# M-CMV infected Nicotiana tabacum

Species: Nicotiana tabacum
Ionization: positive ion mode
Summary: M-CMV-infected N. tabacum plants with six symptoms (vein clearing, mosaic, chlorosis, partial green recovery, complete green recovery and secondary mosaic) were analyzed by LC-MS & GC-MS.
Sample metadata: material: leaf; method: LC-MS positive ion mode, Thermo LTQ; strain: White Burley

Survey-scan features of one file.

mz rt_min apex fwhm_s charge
862.0 6.19 1.2e4 9 -
912.8 6.19 3.4e4 8 -
634.6 6.19 2.9e4 5 1
884.3 6.19 2.2e4 2 -
963.5 6.19 2.0e4 8 -
997.9 6.19 1.2e4 3 -
390.4 6.20 1.3e4 5 -
838.5 6.20 1.2e4 7 -
999.6 6.20 1.1e4 7 -
983.2 6.21 1.8e4 10 -
958.1 6.21 1.3e4 3 -
313.4 6.21 1.1e4 10 -
916.5 6.22 4.8e4 9 -
799.7 6.22 3.4e4 6 -
845.9 6.22 1.4e4 1 -
195.2 6.22 1.0e4 5 -
882.4 6.22 4.3e4 2 -
864.7 6.22 3.7e4 6 -
585.7 6.22 2.0e4 3 -
998.8 6.22 1.7e4 5 -
756.5 6.22 1.6e4 7 -
844.9 6.22 1.5e4 5 -
586.6 6.22 1.5e4 3 -
807.8 6.22 1.4e4 6 -
994.9 6.22 1.2e4 8 -
884.9 6.22 1.1e4 3 -
668.4 6.22 1.0e4 6 -
907.1 6.23 4.0e4 4 -
912.4 6.23 2.9e4 3 -
937.8 6.23 2.2e4 5 -
409.2 6.23 1.9e4 4 1
636.6 6.23 1.8e4 10 -
911.2 6.23 1.8e4 3 -
993.5 6.23 1.7e4 2 1
647.9 6.23 1.2e4 3 -
536.3 6.23 1.1e4 15 -
712.6 6.23 1.1e4 5 -
748.1 6.23 1.1e4 5 -
766.3 6.24 3.0e4 7 -
938.7 6.24 2.4e4 4 -
